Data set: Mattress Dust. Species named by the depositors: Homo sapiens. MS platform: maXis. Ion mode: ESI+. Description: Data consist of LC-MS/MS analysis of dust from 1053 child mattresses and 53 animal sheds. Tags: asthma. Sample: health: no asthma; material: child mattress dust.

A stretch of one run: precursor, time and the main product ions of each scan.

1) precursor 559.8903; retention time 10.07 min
133.086 / 100
177.110 / 81
144.076 / 65
377.211 / 44
166.089 / 31
188.102 / 28
155.094 / 24
333.187 / 24
289.165 / 23
421.239 / 20
419.228 / 19
178.117 / 15
375.199 / 15
221.136 / 15
210.118 / 13
117.094 / 12
463.254 / 12
399.264 / 12
485.349 / 12
429.295 / 12

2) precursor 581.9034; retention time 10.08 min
177.112 / 100
133.087 / 97
144.077 / 62
377.213 / 52
166.088 / 39
427.306 / 36
284.260 / 31

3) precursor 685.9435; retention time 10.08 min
685.944 / 100
144.076 / 11
188.101 / 9
133.084 / 7
166.088 / 6
393.210 / 5
177.111 / 5
684.101 / 3
305.158 / 3
111.116 / 3
437.236 / 3
682.937 / 3
349.182 / 2
613.323 / 2
571.372 / 2

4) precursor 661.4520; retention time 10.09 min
133.085 / 100
144.077 / 99
177.111 / 98
166.088 / 57
349.182 / 40
188.101 / 33
393.211 / 33
437.237 / 32
109.099 / 27
232.129 / 27
481.262 / 26
657.365 / 21
221.137 / 21
210.114 / 21
331.172 / 20
487.314 / 16
507.278 / 16
383.344 / 15
463.254 / 14
543.389 / 14
562.371 / 14
335.260 / 13

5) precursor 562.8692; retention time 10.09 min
562.870 / 100
560.421 / 27
559.419 / 8
133.084 / 7
177.111 / 6
144.075 / 6
178.115 / 3
377.212 / 3
221.137 / 3
421.240 / 2
166.089 / 2
525.284 / 2
375.200 / 2
289.164 / 2

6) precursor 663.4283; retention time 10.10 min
663.429 / 100
661.483 / 9
133.087 / 7
177.112 / 6
144.077 / 5
166.088 / 4
393.208 / 4
437.231 / 4
188.100 / 3
221.141 / 3
349.183 / 3
305.159 / 2
657.362 / 2
210.116 / 2
445.284 / 1
658.350 / 1
526.285 / 1
394.208 / 1
265.166 / 1
350.187 / 1
375.195 / 1
551.297 / 1

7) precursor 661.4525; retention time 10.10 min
177.112 / 100
133.086 / 66
144.075 / 58
166.089 / 45
349.183 / 38
188.101 / 34
393.207 / 26
419.223 / 25
437.233 / 24
210.115 / 22
254.137 / 21
124.083 / 20
331.174 / 19
507.274 / 19
305.155 / 18
102.066 / 18
657.367 / 17
265.162 / 17
309.194 / 15
481.263 / 15
569.323 / 14
551.306 / 14

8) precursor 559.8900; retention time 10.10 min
133.084 / 100
177.112 / 69
188.102 / 60
377.210 / 44
221.139 / 43
144.077 / 31
463.257 / 25
333.187 / 25

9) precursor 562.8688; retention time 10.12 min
562.871 / 100
560.419 / 82
559.420 / 58
333.195 / 25
177.112 / 16
133.086 / 11
377.214 / 11

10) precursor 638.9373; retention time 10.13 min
133.086 / 100
177.111 / 82
144.076 / 77
166.088 / 40
393.209 / 32
188.102 / 26
349.181 / 25
221.136 / 25
305.163 / 21
437.235 / 19
421.246 / 19
613.345 / 18
394.213 / 17
254.143 / 15
331.167 / 15
463.249 / 14
178.113 / 13
210.113 / 13
589.384 / 13
515.353 / 12
261.131 / 12
481.257 / 12

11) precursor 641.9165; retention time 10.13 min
641.917 / 100
166.089 / 10
177.110 / 7
144.075 / 7
133.085 / 6
437.230 / 4
221.139 / 4
305.154 / 3
393.210 / 3
640.412 / 3
349.182 / 2
188.103 / 2
613.330 / 2
517.339 / 2
481.257 / 2
331.167 / 2
111.117 / 2
453.308 / 2
551.307 / 2
210.114 / 2
167.087 / 1
287.145 / 1

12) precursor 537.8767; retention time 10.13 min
177.112 / 100
133.085 / 96
144.075 / 63
283.262 / 39
221.134 / 32
377.213 / 31
188.100 / 26
471.314 / 26
333.187 / 24
166.088 / 23
289.162 / 22

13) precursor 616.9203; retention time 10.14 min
133.086 / 100
177.111 / 62
166.088 / 54
144.076 / 52
221.136 / 25
393.210 / 23
437.234 / 22
188.101 / 16
305.159 / 14
97.101 / 13
349.180 / 13
613.339 / 13
155.099 / 10
499.350 / 9
569.313 / 9
459.283 / 9
102.067 / 9
457.310 / 9
464.246 / 8

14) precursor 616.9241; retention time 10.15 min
133.086 / 100
177.112 / 80
144.077 / 68
166.088 / 65
188.102 / 44
221.137 / 38
393.209 / 37
349.179 / 32
437.235 / 30
569.306 / 21
525.289 / 21
175.095 / 20
265.161 / 20
613.338 / 20
109.101 / 18
305.155 / 16
331.168 / 15
111.115 / 15
102.067 / 14
463.252 / 14
415.266 / 14
421.232 / 14

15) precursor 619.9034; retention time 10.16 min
619.903 / 100
617.459 / 10
144.076 / 10
133.085 / 8
177.111 / 6
349.182 / 4
166.088 / 4
221.135 / 4
393.208 / 3
437.230 / 3
188.103 / 2
287.149 / 2
394.209 / 2
614.354 / 2
569.319 / 2
481.264 / 2
551.305 / 2
178.116 / 2
515.353 / 2
110.105 / 2
507.272 / 2
305.162 / 1

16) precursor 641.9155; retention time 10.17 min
641.915 / 100
133.088 / 22
640.077 / 7
188.102 / 7
144.076 / 7

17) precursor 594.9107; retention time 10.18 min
133.086 / 100
177.111 / 65
166.088 / 58
144.074 / 50
349.183 / 44
221.136 / 41
569.306 / 24
437.232 / 21
188.100 / 21
393.208 / 20
305.154 / 19
525.284 / 17
295.295 / 16
111.113 / 16
102.066 / 15
210.114 / 14
95.084 / 13
122.064 / 13
529.377 / 13
419.225 / 12
427.298 / 11
89.060 / 11

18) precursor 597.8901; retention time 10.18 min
597.890 / 100
144.075 / 8
177.110 / 7
133.086 / 5
349.183 / 4
188.101 / 4
393.209 / 4
437.240 / 3
166.090 / 3
221.137 / 2
481.260 / 2
333.185 / 2
305.156 / 2
377.219 / 2
331.174 / 2
210.115 / 1
419.223 / 1

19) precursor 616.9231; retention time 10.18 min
144.076 / 100
133.085 / 95
613.424 / 77
177.112 / 58
614.426 / 56
349.179 / 48
166.091 / 43
109.100 / 33
437.240 / 32
393.208 / 31
199.125 / 31
210.112 / 28
545.370 / 28
305.153 / 27
265.160 / 25
613.330 / 25
445.280 / 24

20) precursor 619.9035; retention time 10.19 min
619.901 / 100
617.462 / 43
133.086 / 13
437.233 / 9
144.075 / 8
166.088 / 7
111.115 / 6
393.208 / 6
349.181 / 6
613.345 / 6

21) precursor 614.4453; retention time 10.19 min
133.085 / 100
177.112 / 40
612.917 / 27
144.076 / 24
166.088 / 23
612.409 / 20
188.103 / 18
221.134 / 15

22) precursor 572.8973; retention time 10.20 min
133.086 / 100
177.110 / 61
166.088 / 57
144.076 / 37
102.068 / 31
569.310 / 30
393.214 / 29
188.099 / 28
349.182 / 24
437.233 / 24
221.138 / 23
155.096 / 20
178.114 / 17
419.220 / 15
394.210 / 14
503.316 / 13
97.102 / 13
525.287 / 13
265.162 / 12

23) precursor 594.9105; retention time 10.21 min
177.112 / 100
133.085 / 97
144.078 / 84
349.180 / 63
221.136 / 50
188.102 / 47
437.234 / 43
481.273 / 39
210.118 / 37
166.088 / 36
569.323 / 34
97.104 / 33
567.301 / 29
265.166 / 28
463.247 / 28
393.206 / 28
178.115 / 27
551.296 / 26
333.187 / 25

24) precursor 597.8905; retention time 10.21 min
597.889 / 100
133.084 / 15
144.075 / 13
177.110 / 12
481.258 / 5
419.218 / 4
393.204 / 4

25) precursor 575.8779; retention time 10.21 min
575.878 / 100
573.432 / 31
133.086 / 7
166.091 / 6
144.078 / 5
177.108 / 5
188.101 / 4
569.319 / 3
437.235 / 3
507.276 / 3
210.115 / 3
221.135 / 2
393.213 / 2
525.284 / 2
331.166 / 2
134.089 / 2
349.180 / 2
305.156 / 2

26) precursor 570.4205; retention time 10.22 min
177.113 / 100
133.086 / 79
144.076 / 54
393.211 / 34
221.138 / 33
166.087 / 29
210.116 / 24
349.183 / 23
261.129 / 22
134.088 / 22
97.101 / 20
305.161 / 16
515.360 / 16
529.357 / 15
463.237 / 14

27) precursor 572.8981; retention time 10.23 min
177.112 / 100
133.086 / 81
570.401 / 74
166.086 / 59
188.100 / 56
144.077 / 52
393.209 / 41
221.136 / 37
501.346 / 28
210.115 / 27
437.237 / 26
481.265 / 24
569.304 / 23
487.320 / 20
349.183 / 20
438.236 / 20
525.287 / 20
124.081 / 19
419.213 / 19
531.343 / 18

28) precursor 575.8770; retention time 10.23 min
575.877 / 100
573.433 / 65
133.088 / 10
177.112 / 8
166.088 / 7
144.078 / 7
437.227 / 6
393.202 / 5
349.184 / 4
188.101 / 4
501.339 / 3

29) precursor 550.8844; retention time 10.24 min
144.076 / 100
177.112 / 92
133.087 / 75
166.089 / 48
393.205 / 33
349.177 / 28
188.099 / 27
525.282 / 25
481.267 / 20
437.232 / 19
435.213 / 18
305.156 / 17
350.173 / 15
443.293 / 15
102.069 / 15
473.303 / 15
155.097 / 14
221.135 / 14

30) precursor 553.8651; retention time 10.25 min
553.863 / 100
144.076 / 12
133.086 / 9
177.110 / 7
481.265 / 5
437.238 / 4
210.117 / 4
305.152 / 3
188.099 / 3
166.088 / 3
375.193 / 3
525.294 / 3
526.290 / 3
401.262 / 2

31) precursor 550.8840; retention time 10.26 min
133.085 / 100
177.111 / 62
144.076 / 43
166.088 / 35
525.289 / 35
393.206 / 32
437.232 / 29
188.102 / 22
221.139 / 22
124.079 / 19
349.181 / 19
507.276 / 19
481.263 / 17
287.150 / 17
97.100 / 16
210.116 / 15
482.263 / 14
134.092 / 13
375.201 / 13
109.101 / 13
122.062 / 13
305.157 / 12

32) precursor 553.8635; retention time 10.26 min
553.863 / 100
166.089 / 6
393.211 / 5
133.082 / 5
144.077 / 4
177.111 / 4
377.214 / 4
525.287 / 4
221.133 / 4
437.230 / 3
526.294 / 3

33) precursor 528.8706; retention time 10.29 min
133.084 / 100
177.111 / 95
144.078 / 80
525.288 / 57
437.235 / 48
481.260 / 37
166.090 / 31
221.135 / 30
526.379 / 29
349.180 / 29
377.210 / 25
134.087 / 24
111.116 / 21
393.206 / 21
419.222 / 20
188.101 / 18
375.199 / 18
350.181 / 18
109.099 / 18
305.156 / 17

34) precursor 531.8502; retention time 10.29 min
531.848 / 100
529.405 / 83
437.235 / 10
525.289 / 10
188.103 / 10
166.089 / 9
144.075 / 9
177.110 / 7
133.088 / 7

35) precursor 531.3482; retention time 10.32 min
529.407 / 100
531.349 / 41
144.073 / 8
240.229 / 5

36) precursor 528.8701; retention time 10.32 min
133.088 / 100
177.110 / 64

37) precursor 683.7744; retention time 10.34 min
133.086 / 100
177.110 / 74
144.076 / 70
166.088 / 61
377.211 / 43
188.101 / 41
210.116 / 28
254.138 / 26
178.116 / 24
657.358 / 22
155.099 / 21
134.088 / 21
232.131 / 21
131.071 / 19
124.081 / 19
375.198 / 19
421.240 / 18
276.156 / 18
463.251 / 16
501.333 / 16
419.222 / 15
334.192 / 15

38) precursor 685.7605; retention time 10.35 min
685.759 / 100
177.112 / 25
133.087 / 23
188.101 / 19
377.214 / 19
166.088 / 17
144.075 / 16
333.185 / 14
421.242 / 14
210.114 / 11
419.224 / 8
391.182 / 7
427.293 / 7
289.163 / 7
463.253 / 7
232.125 / 6
221.136 / 6
507.270 / 6
375.191 / 6
465.268 / 6
501.343 / 5
513.379 / 5

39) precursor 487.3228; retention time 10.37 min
485.378 / 100
487.322 / 26
352.318 / 4

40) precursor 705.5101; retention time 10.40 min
705.512 / 100

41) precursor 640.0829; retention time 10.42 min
133.086 / 100
144.076 / 97
166.088 / 88
177.110 / 79
188.101 / 55
377.213 / 48
210.113 / 43
419.227 / 33
221.135 / 31
613.341 / 28
421.241 / 27
457.315 / 27
435.217 / 25
603.331 / 24
499.367 / 24
485.345 / 24
254.144 / 23
212.137 / 22
465.262 / 22
124.082 / 21
131.071 / 21
111.116 / 20

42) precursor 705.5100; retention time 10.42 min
705.510 / 100

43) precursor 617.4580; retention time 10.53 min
617.457 / 100
615.425 / 3

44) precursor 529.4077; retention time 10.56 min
529.408 / 100

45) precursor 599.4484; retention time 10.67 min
599.448 / 100
135.045 / 13
161.093 / 5
269.113 / 4
136.044 / 4
596.715 / 3
597.388 / 2
597.055 / 2

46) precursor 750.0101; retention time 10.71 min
133.087 / 100
177.112 / 72
421.242 / 42
377.214 / 40
333.189 / 30
144.077 / 24
289.156 / 22
701.389 / 22
378.212 / 22
102.068 / 19
134.089 / 19
309.192 / 19
471.322 / 18
221.135 / 17
124.081 / 17
199.091 / 17
111.118 / 16
399.270 / 16
166.088 / 16
748.497 / 16
334.188 / 15
455.331 / 15

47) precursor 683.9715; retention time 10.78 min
177.110 / 100
144.076 / 85
133.085 / 74
221.138 / 42
166.089 / 41
188.101 / 34
377.217 / 34
333.186 / 31
479.235 / 31
421.238 / 29
124.081 / 27
232.137 / 26
419.224 / 25
657.357 / 24
117.089 / 23
222.138 / 22
331.172 / 22
155.096 / 19
265.161 / 19
131.072 / 18
178.112 / 17

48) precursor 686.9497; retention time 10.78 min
686.951 / 100
177.110 / 12
133.086 / 11
188.101 / 6
333.183 / 5
144.077 / 5
421.247 / 5
166.091 / 4
683.441 / 4
210.116 / 3
377.212 / 3

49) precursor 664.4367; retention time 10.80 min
664.437 / 100
144.075 / 7
166.089 / 5
177.112 / 5
133.086 / 4
377.211 / 3
188.102 / 3
221.137 / 2
333.182 / 2
421.242 / 2
289.157 / 2
657.360 / 1
485.348 / 1
419.230 / 1
331.172 / 1
314.241 / 1

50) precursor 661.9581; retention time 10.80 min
133.085 / 100
144.076 / 90
177.111 / 85
188.101 / 58
166.090 / 44
333.182 / 37
210.115 / 25
421.238 / 21
221.140 / 21
657.358 / 21
660.088 / 20
377.211 / 19
243.120 / 17
375.191 / 16
465.259 / 13
124.080 / 12
427.301 / 12
131.070 / 12
222.143 / 12
419.225 / 11
289.157 / 11
659.467 / 11

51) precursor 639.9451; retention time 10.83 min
144.076 / 100
133.085 / 93
177.111 / 90
377.218 / 33
333.190 / 32
166.087 / 30
421.238 / 28
221.136 / 25
375.192 / 25
124.075 / 22
188.099 / 22
613.334 / 20
515.352 / 17
210.115 / 17
289.165 / 17
199.091 / 16
443.290 / 15
311.298 / 15
378.223 / 15
122.067 / 14
529.346 / 13
419.216 / 13

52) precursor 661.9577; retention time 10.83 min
144.076 / 100
177.110 / 87
659.472 / 76
221.137 / 56
188.103 / 56
133.086 / 52
377.210 / 45
166.088 / 40
660.068 / 32
117.092 / 29
419.220 / 25
444.298 / 25

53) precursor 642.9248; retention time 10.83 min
642.923 / 100
177.112 / 6
133.085 / 5
144.078 / 5
166.092 / 4
188.099 / 4
377.209 / 3
421.237 / 3
178.113 / 3
210.116 / 3
289.164 / 2
221.136 / 2
640.421 / 2
463.260 / 2
333.194 / 2

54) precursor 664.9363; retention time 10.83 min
664.937 / 100
177.108 / 15
144.076 / 14
166.087 / 10
133.087 / 10
377.213 / 9

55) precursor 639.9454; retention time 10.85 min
177.112 / 100
133.087 / 95
166.089 / 59
144.077 / 41
188.100 / 31
421.234 / 30
377.212 / 30
499.353 / 27
331.167 / 24
232.129 / 24
333.185 / 24
210.113 / 22
131.075 / 19
419.222 / 17
427.295 / 17
102.068 / 16
613.334 / 16
221.137 / 15
465.253 / 15
243.117 / 15
265.166 / 13
391.187 / 13

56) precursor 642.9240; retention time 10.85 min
642.923 / 100
177.112 / 14
133.086 / 10
377.216 / 9
166.090 / 8
221.135 / 8
144.076 / 8
210.118 / 6
289.157 / 5
175.091 / 4
333.185 / 3

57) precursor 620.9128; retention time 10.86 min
620.911 / 100
133.086 / 9
144.076 / 9
177.110 / 8
134.088 / 5
188.102 / 4
377.212 / 4
166.090 / 4
232.127 / 3
221.135 / 3
421.246 / 3
525.287 / 3
613.340 / 3
333.188 / 3
457.309 / 3
483.366 / 3
178.114 / 2

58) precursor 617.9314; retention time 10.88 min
133.085 / 100
177.112 / 92
166.089 / 80
144.074 / 72
377.209 / 38
616.065 / 33
188.104 / 30
615.443 / 28
421.243 / 26
616.384 / 23
221.132 / 23
289.162 / 21
613.339 / 20
210.112 / 19
333.183 / 18
111.117 / 18
117.092 / 17
287.146 / 17
232.121 / 17
102.068 / 15
471.329 / 15
375.191 / 15

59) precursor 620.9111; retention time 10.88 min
620.910 / 100
133.087 / 11
188.105 / 6
177.110 / 5
421.240 / 5
166.088 / 5
613.336 / 4
377.212 / 4
232.128 / 3
131.071 / 3
419.222 / 3
210.115 / 3
144.076 / 3

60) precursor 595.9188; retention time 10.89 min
177.112 / 100
133.085 / 88
166.089 / 76
144.077 / 59
377.209 / 39
188.099 / 35
221.140 / 30
102.066 / 27
421.241 / 25
569.311 / 23
333.182 / 22
124.081 / 22
175.097 / 21
210.112 / 20
507.262 / 19
375.199 / 18
265.162 / 17

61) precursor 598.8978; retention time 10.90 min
598.897 / 100
144.077 / 4
166.087 / 4
177.110 / 3
133.085 / 3
484.199 / 3
188.100 / 3
333.188 / 3
221.134 / 2
210.113 / 2
597.381 / 2
377.218 / 2

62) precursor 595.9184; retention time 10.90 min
133.086 / 100
177.111 / 84
144.076 / 54
377.213 / 51
166.088 / 35
333.187 / 31
221.136 / 27
421.239 / 27
124.077 / 26
188.098 / 22
122.060 / 20
569.305 / 18
525.283 / 18
178.116 / 17
435.215 / 17
102.068 / 17
210.115 / 17
513.377 / 16
375.201 / 15
289.156 / 14
175.093 / 13
527.413 / 13

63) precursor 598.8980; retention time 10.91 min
598.897 / 100
133.086 / 8
166.091 / 8
144.076 / 7
177.113 / 7
188.103 / 4
289.163 / 3
377.211 / 3
570.309 / 3
333.189 / 3
221.135 / 2
421.236 / 2
